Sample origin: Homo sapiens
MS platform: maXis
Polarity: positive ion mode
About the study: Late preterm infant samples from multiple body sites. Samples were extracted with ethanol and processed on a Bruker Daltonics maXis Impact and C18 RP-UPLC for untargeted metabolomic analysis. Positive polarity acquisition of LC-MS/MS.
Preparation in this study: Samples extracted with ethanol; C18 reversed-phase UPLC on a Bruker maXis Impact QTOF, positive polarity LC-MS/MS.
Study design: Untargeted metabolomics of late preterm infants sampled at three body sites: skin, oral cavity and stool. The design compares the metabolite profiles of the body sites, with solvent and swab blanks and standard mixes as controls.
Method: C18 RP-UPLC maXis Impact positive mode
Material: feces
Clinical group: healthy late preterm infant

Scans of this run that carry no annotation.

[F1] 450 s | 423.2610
mzs: [134.9874, 152.9989, 162.9836, 180.9947, 181.9980, 199.0057, 237.0588]
intensities: [0.12, 0.49, 0.36, 1.00, 0.04, 0.16, 0.04]

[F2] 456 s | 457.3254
mzs: [189.1680, 207.1783, 215.1466, 229.1650, 233.1611, 247.1750, 399.3195, 437.3507, 455.3599, 457.3255]
intensities: [0.05, 0.08, 0.02, 0.07, 0.06, 0.03, 0.05, 0.04, 0.05, 1.00]

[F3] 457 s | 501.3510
mzs: [131.0029, 337.2128, 338.1979, 374.2658, 393.2377, 443.3418, 444.3486, 499.1804, 499.3678, 501.3542]
intensities: [0.01, 0.04, 0.01, 0.01, 0.02, 0.06, 0.02, 0.01, 0.02, 1.00]

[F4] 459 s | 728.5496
mzs: [197.1241, 206.1294, 243.1487, 337.2121, 374.2662, 374.7681, 375.2692, 375.7699, 377.2742, 378.2776]
intensities: [0.07, 0.06, 0.06, 0.09, 1.00, 0.50, 0.13, 0.03, 0.81, 0.13]

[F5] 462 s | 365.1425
mzs: [105.0352, 149.0254, 243.1012, 317.1854, 318.1890, 319.1620, 335.1955, 336.1989, 337.2082, 365.1431]
intensities: [0.05, 0.05, 0.04, 0.50, 0.10, 0.07, 0.59, 0.17, 0.05, 1.00]

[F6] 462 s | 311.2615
mzs: [93.0718, 105.0350, 109.1026, 135.1180, 149.0626, 285.1828, 303.1919, 309.1733, 311.2620]
intensities: [0.05, 0.36, 0.04, 0.04, 1.00, 0.08, 0.10, 0.06, 0.24]

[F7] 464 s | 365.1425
mzs: [105.0344, 116.9743, 174.9941, 299.1391, 317.1840, 318.1846, 319.1651, 335.1953, 336.1990, 365.1425]
intensities: [0.07, 0.07, 0.07, 0.06, 0.40, 0.09, 0.13, 0.65, 0.15, 1.00]

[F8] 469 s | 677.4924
mzs: [89.0596, 184.0784, 337.1110, 338.1155, 365.0724, 365.1432, 366.1458, 631.4043, 675.4511, 677.4926]
intensities: [0.01, 0.01, 0.19, 0.03, 0.01, 0.35, 0.08, 0.01, 0.01, 1.00]

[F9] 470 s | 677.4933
mzs: [337.1106, 338.1157, 350.2627, 365.1432, 366.1470, 674.4619, 675.4628, 677.4922]
intensities: [0.27, 0.02, 0.01, 0.47, 0.09, 0.01, 0.02, 1.00]

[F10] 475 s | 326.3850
mzs: [95.0866, 119.0878, 184.2094, 186.2247, 187.2284, 326.3846]
intensities: [0.02, 0.01, 0.02, 0.19, 0.02, 1.00]

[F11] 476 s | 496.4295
mzs: [89.0615, 133.0895, 155.0144, 177.1171, 322.3526, 323.3575, 340.3645, 477.3416, 493.3433, 494.3680]
intensities: [0.24, 0.37, 0.16, 0.14, 1.00, 0.44, 0.25, 0.15, 0.26, 0.22]

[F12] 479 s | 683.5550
mzs: [231.1487, 350.2654, 350.7681, 351.2662, 353.2733, 354.2757, 355.2801, 365.1442, 366.1474, 681.4680]
intensities: [0.05, 0.23, 0.11, 0.03, 1.00, 0.22, 0.03, 0.03, 0.03, 0.06]

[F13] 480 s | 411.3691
mzs: [107.0848, 133.1049, 157.1033, 159.1202, 163.1510, 175.1162, 267.1827, 355.1982, 393.3536, 411.3695]
intensities: [0.07, 0.17, 0.15, 0.10, 0.08, 0.09, 0.08, 0.11, 0.08, 1.00]

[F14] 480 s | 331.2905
mzs: [91.0544, 105.0354, 133.1020, 149.0625, 150.0673, 329.2457]
intensities: [0.04, 0.28, 0.06, 1.00, 0.13, 0.05]

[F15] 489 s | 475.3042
mzs: [147.1199, 251.0507, 252.0553, 307.1140, 308.1170, 363.1772, 364.1833, 365.1828, 419.2407, 420.2442]
intensities: [0.03, 0.82, 0.11, 1.00, 0.20, 0.93, 0.17, 0.03, 0.08, 0.03]

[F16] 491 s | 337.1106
mzs: [131.0047, 169.0170, 174.9960, 183.0344, 185.0161, 189.0101, 191.0066, 333.1598, 335.1941, 337.1110]
intensities: [0.05, 0.03, 0.09, 0.03, 0.04, 0.04, 0.05, 0.04, 0.05, 1.00]

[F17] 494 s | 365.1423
mzs: [95.0874, 145.1019, 157.1034, 243.1040, 319.1966, 337.2111, 365.1423]
intensities: [0.04, 0.04, 0.05, 0.07, 0.04, 0.11, 1.00]

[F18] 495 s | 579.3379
mzs: [180.9928, 199.0043, 216.9941, 219.0091, 235.0042, 237.0559, 244.9898, 262.9998, 264.0026, 319.0634]
intensities: [0.45, 0.08, 0.08, 0.08, 0.34, 0.08, 0.19, 1.00, 0.09, 0.14]

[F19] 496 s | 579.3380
mzs: [162.9823, 180.9932, 199.0034, 219.0093, 235.0046, 237.0569, 244.9895, 262.9999, 264.0026, 319.0631]
intensities: [0.09, 0.49, 0.10, 0.09, 0.33, 0.09, 0.19, 1.00, 0.09, 0.13]

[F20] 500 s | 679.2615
mzs: [337.1094, 338.1150, 365.1428, 366.1450, 367.1482, 675.4641, 676.4763, 677.4927]
intensities: [0.51, 0.08, 1.00, 0.21, 0.03, 0.03, 0.10, 0.04]

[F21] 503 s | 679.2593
mzs: [184.0769, 337.1089, 338.1141, 365.1416, 366.1463, 367.1427, 675.4681, 676.4685, 677.3795, 677.4662]
intensities: [0.04, 0.53, 0.13, 1.00, 0.22, 0.05, 0.05, 0.14, 0.03, 0.08]

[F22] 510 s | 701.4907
mzs: [184.0762, 275.2092, 309.2841, 310.2908, 337.1114, 401.2365, 419.2318, 419.2978, 699.4949, 701.4905]
intensities: [0.10, 0.01, 0.02, 0.02, 0.05, 0.01, 0.02, 0.02, 0.03, 1.00]

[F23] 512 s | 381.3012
mzs: [143.0029, 174.9919, 185.0112, 189.0078, 191.0023, 195.0705, 199.0286, 203.0236, 205.0196, 381.3055]
intensities: [0.22, 0.51, 0.58, 0.68, 0.18, 0.19, 0.40, 0.24, 0.20, 1.00]

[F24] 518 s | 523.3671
mzs: [89.0601, 184.0762, 209.0832, 309.2827, 341.3075, 350.3911, 483.3697, 521.2949, 521.3537, 523.3683]
intensities: [0.02, 0.03, 0.02, 0.05, 0.03, 0.02, 0.02, 0.02, 0.18, 1.00]

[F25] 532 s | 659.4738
mzs: [115.0752, 117.0914, 175.1360, 184.0760, 305.1592, 389.2575, 447.2991, 505.3358, 657.4984, 659.4691]
intensities: [0.16, 0.28, 0.14, 1.00, 0.11, 0.13, 0.18, 0.15, 0.32, 0.13]

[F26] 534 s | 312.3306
mzs: [88.0766, 105.0336, 149.0626, 310.3150, 312.3310]
intensities: [0.13, 0.26, 0.63, 0.15, 1.00]

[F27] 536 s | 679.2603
mzs: [337.1096, 338.1153, 365.0825, 365.1407, 366.0923, 366.1437, 367.1491, 623.3459, 677.4069, 677.4628]
intensities: [0.51, 0.11, 0.03, 1.00, 0.02, 0.24, 0.02, 0.03, 0.02, 0.03]

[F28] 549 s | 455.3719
mzs: [141.0950, 149.0613, 175.1524, 264.2714, 270.3182, 455.3755]
intensities: [0.04, 0.06, 0.04, 0.20, 0.05, 1.00]

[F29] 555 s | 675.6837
mzs: [184.0755, 185.0807, 321.3204, 337.1077, 338.1178, 338.3477, 339.3478, 365.1397, 366.1415, 673.4753]
intensities: [0.98, 0.05, 0.07, 0.53, 0.05, 0.24, 0.06, 1.00, 0.17, 0.09]

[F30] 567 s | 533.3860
mzs: [249.1086, 262.2537, 277.1431, 530.3569, 531.3820, 533.3861]
intensities: [0.02, 0.02, 0.02, 0.01, 0.07, 1.00]

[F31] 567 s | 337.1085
mzs: [83.0839, 88.0761, 111.0809, 135.1205, 184.0757, 335.1909, 337.1075]
intensities: [0.04, 0.11, 0.04, 0.06, 0.07, 0.11, 1.00]

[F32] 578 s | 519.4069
mzs: [219.1776, 220.1826, 235.1339, 261.1489, 263.1671, 319.2283, 320.2313, 517.3768, 519.4065]
intensities: [0.08, 0.04, 0.04, 0.09, 0.04, 0.39, 0.08, 0.16, 1.00]

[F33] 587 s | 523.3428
mzs: [121.0660, 171.1396, 184.0770, 235.1278, 401.3017, 520.4097, 521.3778, 521.4200, 523.3430]
intensities: [0.01, 0.01, 0.01, 0.01, 0.02, 0.02, 0.01, 0.01, 1.00]

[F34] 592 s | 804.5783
mzs: [115.0759, 117.0918, 175.1346, 233.1791, 389.2567, 447.2964, 505.3368, 563.3792, 621.4212, 679.4620]
intensities: [0.42, 0.98, 1.00, 0.45, 0.72, 0.74, 0.56, 0.60, 0.55, 0.49]

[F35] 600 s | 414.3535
mzs: [123.0843, 150.0690, 151.0769, 152.0822, 163.0790, 164.0842, 191.1087, 411.3648, 412.3652, 414.3538]
intensities: [0.04, 0.20, 1.00, 0.17, 0.03, 0.04, 0.23, 0.03, 0.04, 0.29]

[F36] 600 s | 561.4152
mzs: [262.2576, 275.1281, 276.1313, 277.1447, 282.2808, 310.3098, 558.4663, 559.4026, 559.4782, 561.4165]
intensities: [0.02, 0.08, 0.02, 0.03, 0.03, 0.01, 0.01, 0.08, 0.04, 1.00]

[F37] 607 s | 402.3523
mzs: [108.0575, 136.0529, 137.0609, 138.0679, 150.0689, 163.0770, 177.0927, 178.0969, 191.1083, 402.3528]
intensities: [0.05, 0.38, 1.00, 0.49, 0.20, 0.11, 0.88, 0.09, 0.08, 0.63]

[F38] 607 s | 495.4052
mzs: [133.1032, 175.1122, 184.0767, 215.1078, 250.2557, 318.7971, 336.7999, 408.7943, 426.7984, 495.4051]
intensities: [0.05, 0.03, 0.02, 0.04, 0.02, 0.02, 0.04, 0.02, 0.03, 1.00]

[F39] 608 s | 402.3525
mzs: [108.0574, 136.0530, 137.0607, 138.0679, 150.0683, 163.0771, 177.0927, 178.0965, 191.1084, 402.3529]
intensities: [0.05, 0.33, 1.00, 0.42, 0.15, 0.09, 0.72, 0.10, 0.06, 0.45]

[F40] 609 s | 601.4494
mzs: [317.1754, 318.1776, 319.2270, 411.3647, 412.3682, 413.3720, 599.4670, 601.4487]
intensities: [0.42, 0.07, 0.04, 1.00, 0.32, 0.05, 0.12, 0.12]

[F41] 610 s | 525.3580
mzs: [71.0849, 203.1417, 238.2573, 243.1025, 250.2554, 264.2700, 522.5986, 523.6047, 525.3583]
intensities: [0.01, 0.01, 0.01, 0.01, 0.04, 0.02, 0.16, 0.11, 1.00]

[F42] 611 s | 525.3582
mzs: [243.1033, 264.2687, 403.3250, 522.5333, 522.6009, 523.4442, 523.6044, 525.3586]
intensities: [0.03, 0.01, 0.01, 0.01, 0.21, 0.02, 0.10, 1.00]

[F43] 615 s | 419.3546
mzs: [139.0378, 153.0562, 154.0591, 180.9933, 189.0944, 217.1278, 241.1222, 379.2660, 417.2467, 419.3546]
intensities: [0.07, 1.00, 0.16, 0.08, 0.16, 0.06, 0.07, 0.08, 0.07, 0.17]

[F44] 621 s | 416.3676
mzs: [122.0732, 123.0811, 150.0689, 151.0767, 152.0815, 164.0845, 177.0921, 191.1088, 192.1112, 416.3678]
intensities: [0.03, 0.03, 0.22, 1.00, 0.15, 0.03, 0.05, 0.20, 0.03, 0.28]

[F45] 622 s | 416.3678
mzs: [122.0734, 123.0809, 150.0689, 151.0768, 152.0820, 164.0846, 177.0928, 191.1087, 192.1122, 416.3682]
intensities: [0.03, 0.04, 0.21, 1.00, 0.14, 0.03, 0.05, 0.18, 0.02, 0.25]

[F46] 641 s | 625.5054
mzs: [393.9735, 455.9896, 475.9978, 477.9911, 540.0083, 541.0085, 558.0186, 622.0316, 623.0342, 625.5048]
intensities: [0.02, 0.02, 0.02, 0.04, 0.12, 0.02, 0.04, 1.00, 0.24, 0.10]

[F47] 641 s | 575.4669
mzs: [227.2025, 228.2070, 236.2393, 261.1464, 266.2873, 291.1962, 431.3896, 473.4025, 573.4553, 575.4670]
intensities: [0.17, 0.02, 0.01, 0.01, 0.01, 0.02, 0.01, 0.01, 0.02, 1.00]

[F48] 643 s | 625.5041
mzs: [393.9751, 475.9961, 477.9899, 540.0084, 541.0114, 558.0192, 622.0314, 623.0344, 625.5040]
intensities: [0.03, 0.03, 0.05, 0.12, 0.02, 0.05, 1.00, 0.24, 0.10]

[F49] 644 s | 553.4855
mzs: [95.0872, 109.1011, 251.2038, 307.2661, 308.2679, 538.5203, 550.6312, 551.4666, 551.6342, 553.4800]
intensities: [0.07, 0.08, 0.04, 1.00, 0.18, 0.05, 0.21, 0.06, 0.17, 0.03]

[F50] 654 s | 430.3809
mzs: [149.0987, 163.1134, 164.0849, 165.0926, 166.0946, 177.0923, 191.1065, 205.1261, 219.1382, 430.3828]
intensities: [0.13, 0.10, 0.14, 1.00, 0.08, 0.16, 0.12, 0.13, 0.08, 0.15]

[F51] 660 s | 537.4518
mzs: [236.2397, 252.2709, 264.2704, 265.2749, 282.2827, 336.8028, 381.8012, 426.7997, 430.3806, 537.4525]
intensities: [0.02, 0.02, 0.20, 0.04, 0.05, 0.02, 0.03, 0.02, 0.02, 1.00]

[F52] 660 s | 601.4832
mzs: [306.2549, 309.2807, 601.4839]
intensities: [0.01, 0.02, 1.00]

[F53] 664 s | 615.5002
mzs: [97.1017, 236.2392, 255.2343, 283.2668, 309.2809, 310.2820, 311.2884, 333.2102, 613.5218, 615.4975]
intensities: [0.04, 0.03, 0.06, 0.03, 1.00, 0.18, 0.03, 0.04, 0.18, 0.96]

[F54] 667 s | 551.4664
mzs: [250.2526, 264.2710, 265.2748, 266.2842, 268.2657, 278.2868, 279.2926, 296.2971, 534.5229, 551.4677]
intensities: [0.02, 0.05, 0.02, 0.03, 0.01, 0.35, 0.06, 0.09, 0.02, 1.00]

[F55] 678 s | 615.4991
mzs: [275.1630, 307.2620, 309.2807, 310.2830, 311.2894, 335.1635, 337.1720, 612.5302, 613.4967, 615.4977]
intensities: [0.03, 0.03, 0.18, 0.04, 0.02, 0.02, 0.07, 0.03, 0.03, 1.00]

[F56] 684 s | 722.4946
mzs: [439.2084, 495.2704, 496.2703, 551.3306, 552.3371, 607.3933, 608.3976, 663.4581, 664.4575, 685.4402]
intensities: [0.17, 0.80, 0.24, 1.00, 0.32, 0.90, 0.26, 0.95, 0.31, 0.47]

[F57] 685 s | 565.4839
mzs: [115.9643, 123.1203, 151.1561, 252.2680, 263.2371, 264.2718, 265.2748, 282.2809, 563.3809, 565.4831]
intensities: [0.02, 0.01, 0.01, 0.02, 0.01, 0.15, 0.01, 0.05, 0.01, 1.00]

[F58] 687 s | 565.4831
mzs: [81.0696, 135.1198, 252.2696, 253.2748, 264.2713, 265.2738, 282.2811, 530.5280, 548.5461, 565.4816]
intensities: [0.02, 0.02, 0.07, 0.02, 0.36, 0.05, 0.07, 0.02, 0.02, 1.00]

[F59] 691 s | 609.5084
mzs: [95.0858, 210.1134, 307.2657, 308.2666, 605.5052, 606.5067, 607.3954, 607.4906, 607.5285, 609.5087]
intensities: [0.02, 0.01, 0.31, 0.04, 0.03, 0.05, 0.01, 0.02, 0.02, 1.00]

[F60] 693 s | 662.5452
mzs: [283.2648, 551.3306, 607.3926, 662.5429]
intensities: [0.04, 0.05, 0.03, 1.00]
